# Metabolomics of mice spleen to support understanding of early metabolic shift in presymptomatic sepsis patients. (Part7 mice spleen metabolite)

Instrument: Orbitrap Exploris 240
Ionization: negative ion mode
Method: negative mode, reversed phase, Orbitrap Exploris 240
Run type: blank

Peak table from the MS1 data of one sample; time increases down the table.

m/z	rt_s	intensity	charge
157.863	801	3.3e4	-
553.876	801	2.6e4	-
100.953	801	3.1e4	-
306.908	801	3.1e4	-
257.920	802	3.8e4	-
407.879	802	3.3e4	-
186.934	802	2.9e4	-
117.000	802	2.7e4	-
208.977	802	2.4e4	-
274.960	803	5.8e4	-
539.826	803	2.9e4	-
250.884	803	4.2e4	-
261.881	803	4.1e4	-
325.907	803	3.8e4	-
748.725	803	3.2e4	-
206.855	804	4.3e4	-
155.897	804	3.9e4	-
187.098	804	3.5e4	-
147.942	804	2.9e4	-
224.909	805	5.0e4	-
507.876	805	3.8e4	-
276.896	805	3.4e4	-
367.877	805	3.3e4	-
333.865	805	2.9e4	-
493.819	805	2.8e4	-
641.777	805	2.7e4	-
203.074	805	2.7e4	-
138.899	805	2.7e4	-
306.925	805	2.5e4	-
790.695	805	2.4e4	-
417.849	805	2.2e4	-
102.934	805	7.9e4	-
266.897	805	3.0e4	-
321.872	805	2.8e4	-
236.879	805	2.8e4	-
174.926	806	4.0e4	-
437.814	806	3.9e4	-
158.939	806	3.8e4	-
248.922	806	3.1e4	-
495.791	806	3.0e4	-
290.890	806	2.9e4	-
204.974	807	4.0e4	-
171.947	807	2.9e4	-
174.952	807	2.8e4	-
328.891	807	2.7e4	-
500.785	807	2.5e4	-
265.148	807	5.4e4	-
204.018	807	4.3e4	-
117.000	807	4.2e4	-
657.717	807	4.2e4	-
544.819	807	3.6e4	-
624.708	807	3.3e4	-
654.720	807	2.7e4	-
432.182	807	2.6e4	-
464.803	808	4.5e4	-
672.780	808	4.2e4	-
261.889	808	3.6e4	-
610.810	809	4.5e4	-
619.767	809	4.3e4	-
186.934	809	4.2e4	-
340.203	809	3.5e4	-
556.720	809	3.5e4	-
527.808	809	3.4e4	-
330.899	809	3.2e4	-
468.816	809	3.1e4	-
231.939	809	3.0e4	-
450.842	809	2.5e4	-
518.831	809	4.2e4	-
624.754	809	3.6e4	-
535.807	809	3.5e4	-
256.868	810	4.0e4	-
426.829	810	3.6e4	-
251.915	810	3.3e4	-
211.911	810	2.9e4	-
344.865	810	2.6e4	-
320.834	810	2.6e4	-
193.839	811	3.3e4	-
208.977	811	3.1e4	-
218.952	811	3.0e4	-
159.878	811	3.0e4	-
342.825	811	2.8e4	-
130.939	811	2.5e4	-
309.857	811	5.0e4	-
285.853	811	4.1e4	-
89.941	811	3.0e4	-
579.812	811	2.6e4	-
519.778	812	4.9e4	-
130.984	812	3.7e4	-
157.863	812	3.4e4	-
318.798	812	3.4e4	-
474.781	812	3.3e4	-
221.954	812	3.1e4	-
327.907	812	3.1e4	-
168.836	812	2.8e4	-
147.942	812	2.5e4	-
582.881	813	4.0e4	-
679.705	813	3.9e4	-
793.692	813	3.5e4	-
479.840	813	3.3e4	-
209.919	813	3.3e4	-
744.784	813	3.2e4	-
417.849	813	2.9e4	-
304.915	814	4.5e4	-
131.944	814	2.6e4	-
276.896	815	3.2e4	-
159.887	815	4.2e4	-
611.717	815	4.0e4	-
147.935	815	3.7e4	-
193.840	815	3.4e4	-
507.876	815	3.3e4	-
766.695	815	3.1e4	-
261.881	815	2.9e4	-
225.905	815	2.6e4	-
174.926	816	4.7e4	-
146.884	816	3.5e4	-
259.872	816	3.4e4	-
202.929	816	3.4e4	-
522.776	816	2.4e4	-
200.859	817	7.7e4	-
124.891	817	5.7e4	-
158.939	817	4.9e4	-
437.814	817	4.0e4	-
285.853	817	3.7e4	-
591.762	817	3.2e4	-
418.846	817	3.1e4	-
230.905	817	3.1e4	-
426.104	817	3.0e4	-
201.867	817	2.8e4	-
249.907	817	2.2e4	-
244.884	817	4.5e4	-
246.908	817	4.5e4	-
539.826	817	3.7e4	-
344.864	817	3.6e4	-
251.915	817	3.4e4	-
407.879	817	3.3e4	-
231.924	817	3.2e4	-
669.750	817	3.2e4	-
606.788	817	3.1e4	-
178.904	817	2.9e4	-
321.889	818	2.9e4	-
127.867	818	2.9e4	-
480.793	818	2.5e4	-
557.813	818	2.5e4	-
102.934	819	8.5e4	-
318.798	819	4.3e4	-
302.874	819	3.8e4	-
357.922	819	3.7e4	-
321.872	819	3.5e4	-
182.902	819	3.3e4	-
538.801	819	3.1e4	-
177.952	819	2.8e4	-
525.771	819	2.8e4	-
462.878	819	8.9e4	-
154.974	819	3.4e4	-
172.830	819	3.3e4	-
189.940	819	2.6e4	-
860.676	819	2.5e4	-
333.864	819	2.5e4	-
342.825	820	3.5e4	-
238.858	820	3.4e4	-
136.872	820	3.3e4	-
308.864	820	3.2e4	-
260.902	820	2.8e4	-
209.919	821	5.0e4	-
262.888	821	3.8e4	-
778.711	821	3.4e4	-
667.704	821	3.2e4	-
236.920	821	2.6e4	-
426.829	821	4.1e4	-
314.848	821	2.8e4	-
404.954	821	2.6e4	-
388.890	821	2.3e4	-
437.814	821	2.3e4	-
199.887	822	4.0e4	-
474.781	822	3.8e4	-
335.881	822	3.3e4	-
159.008	822	3.0e4	-
214.926	822	3.0e4	-
186.853	822	2.8e4	-
306.908	822	2.6e4	-
180.919	822	2.4e4	-
756.742	823	2.6e4	-
561.865	823	2.6e4	-
562.777	823	2.3e4	-
330.899	823	2.8e4	-
616.769	824	4.5e4	-
657.717	824	3.3e4	-
100.953	824	3.0e4	-
327.906	824	2.6e4	-
276.896	824	2.6e4	-
172.894	824	4.7e4	-
178.961	824	4.4e4	-
598.854	824	4.1e4	-
517.779	824	3.6e4	-
218.952	824	3.4e4	-
535.807	824	3.4e4	-
328.890	824	3.0e4	-
451.808	825	3.7e4	-
602.765	825	3.1e4	-
450.843	826	4.1e4	-
119.033	826	3.8e4	-
617.768	826	3.3e4	-
414.851	826	3.1e4	-
176.949	826	4.6e4	-
86.947	826	4.6e4	-
216.870	826	3.7e4	-
218.868	826	3.7e4	-
260.902	826	3.3e4	-
244.884	826	3.1e4	-
458.862	827	4.6e4	-
455.786	827	4.3e4	-
257.919	827	4.1e4	-
591.763	827	4.1e4	-
525.771	827	3.5e4	-
654.720	827	3.3e4	-
101.981	827	3.2e4	-
203.074	828	3.2e4	-
266.897	828	3.1e4	-
432.182	828	3.1e4	-
191.937	828	2.9e4	-
159.878	828	2.6e4	-
248.922	828	2.6e4	-
579.811	828	2.4e4	-
344.864	828	2.3e4	-
270.971	828	4.3e4	-
262.858	828	3.3e4	-
75.009	828	3.1e4	-
102.934	829	8.2e4	-
790.696	829	3.9e4	-
261.881	829	3.1e4	-
394.818	829	3.0e4	-
538.826	829	2.7e4	-
410.812	830	5.4e4	-
193.997	830	3.4e4	-
417.849	830	3.2e4	-
669.750	830	3.0e4	-
348.839	830	2.8e4	-
324.846	830	2.7e4	-
116.907	830	2.4e4	-
522.777	830	3.6e4	-
178.904	830	3.1e4	-
337.876	830	2.7e4	-
141.868	830	2.4e4	-
224.909	831	3.8e4	-
251.915	831	3.6e4	-
136.872	831	3.1e4	-
123.911	831	2.7e4	-
231.871	832	4.3e4	-
611.718	832	4.3e4	-
340.203	832	3.6e4	-
320.833	832	2.9e4	-
177.952	832	2.8e4	-
117.000	832	2.6e4	-
102.934	832	6.8e4	-
524.776	832	5.1e4	-
550.799	832	4.5e4	-
285.853	832	3.3e4	-
464.163	832	3.3e4	-
404.954	832	2.7e4	-
319.890	833	3.5e4	-
679.705	833	2.8e4	-
355.850	834	3.9e4	-
141.936	834	3.4e4	-
556.720	834	3.3e4	-
155.897	834	3.1e4	-
398.887	834	2.3e4	-
328.890	834	2.3e4	-
754.740	834	4.2e4	-
276.896	835	3.1e4	-
258.890	835	2.9e4	-
624.707	835	2.8e4	-
191.937	835	2.6e4	-
388.890	835	2.5e4	-
168.836	836	3.8e4	-
488.778	836	3.5e4	-
483.792	836	3.1e4	-
147.942	836	3.0e4	-
102.934	836	7.5e4	-
201.867	836	4.3e4	-
235.827	836	4.0e4	-
860.678	836	3.8e4	-
128.871	836	3.1e4	-
463.891	837	3.9e4	-
384.874	837	3.5e4	-
414.851	837	3.4e4	-
221.843	837	3.2e4	-
225.905	837	3.1e4	-
125.870	837	2.9e4	-
299.825	837	2.4e4	-
233.890	838	5.3e4	-
557.871	838	4.4e4	-
204.974	838	4.1e4	-
147.939	838	3.9e4	-
172.830	838	3.7e4	-
369.877	838	3.3e4	-
211.911	838	3.0e4	-
166.994	838	2.9e4	-
230.905	838	2.7e4	-
146.898	838	2.6e4	-
236.920	838	2.5e4	-
251.938	838	4.7e4	-
579.811	838	4.2e4	-
89.941	838	4.0e4	-
142.929	838	3.3e4	-
134.875	838	3.0e4	-
561.865	839	3.9e4	-
178.904	839	3.8e4	-
306.925	839	3.3e4	-
344.864	839	3.0e4	-
598.854	840	4.2e4	-
466.795	840	3.5e4	-
290.890	840	3.5e4	-
553.875	840	3.4e4	-
778.710	840	3.2e4	-
512.830	840	3.1e4	-
214.880	840	2.3e4	-
474.781	840	5.4e4	-
738.767	840	5.3e4	-
489.826	840	4.7e4	-
228.897	840	3.7e4	-
191.946	840	3.7e4	-
308.864	840	3.6e4	-
328.890	840	3.4e4	-
148.939	840	2.8e4	-
119.033	840	2.5e4	-
218.952	841	4.1e4	-
619.767	841	3.9e4	-
203.074	841	2.9e4	-
324.908	841	2.6e4	-
594.838	842	4.3e4	-
238.858	842	3.1e4	-
166.994	843	4.5e4	-
123.911	843	4.0e4	-
155.897	843	3.9e4	-
181.908	843	3.6e4	-
349.903	843	3.6e4	-
159.878	843	3.0e4	-
450.843	843	3.0e4	-
206.855	844	5.4e4	-
517.779	844	3.9e4	-
251.915	844	3.7e4	-
327.906	844	3.5e4	-
437.814	844	2.9e4	-
482.811	844	4.7e4	-
199.887	844	4.1e4	-
162.934	844	3.9e4	-
539.825	844	3.8e4	-
244.884	844	3.3e4	-
321.872	844	2.9e4	-
189.940	845	3.9e4	-
488.808	845	2.7e4	-
191.843	845	2.6e4	-
394.818	845	2.5e4	-
241.914	846	6.8e4	-
149.004	846	4.0e4	-
171.947	846	3.9e4	-
519.778	846	3.9e4	-
173.876	846	3.5e4	-
418.846	846	3.3e4	-
790.697	846	3.0e4	-
343.893	846	2.7e4	-
556.720	846	3.4e4	-
306.859	846	3.2e4	-
178.949	846	2.5e4	-
350.858	847	3.7e4	-
320.834	847	3.5e4	-
285.853	847	3.3e4	-
258.890	847	2.8e4	-
236.920	847	2.8e4	-
131.935	847	2.7e4	-
102.934	848	7.7e4	-
289.895	848	3.8e4	-
292.883	848	3.5e4	-
157.863	848	3.3e4	-
146.899	848	3.2e4	-
355.850	848	3.1e4	-
136.906	848	4.2e4	-
357.922	848	4.1e4	-
624.707	848	3.7e4	-
463.890	848	3.6e4	-
582.881	848	3.2e4	-
204.897	848	2.7e4	-
404.955	848	2.7e4	-
340.203	848	2.6e4	-
209.928	848	2.5e4	-
518.831	849	4.2e4	-
522.776	849	3.2e4	-
290.890	849	2.8e4	-
187.873	849	2.6e4	-
217.859	849	2.4e4	-
744.785	849	2.3e4	-
256.868	850	4.1e4	-
186.114	850	3.5e4	-
130.984	850	3.4e4	-
426.829	850	3.2e4	-
793.691	850	3.8e4	-
325.907	850	3.4e4	-
266.897	850	3.0e4	-
538.826	850	2.7e4	-
466.796	850	2.3e4	-
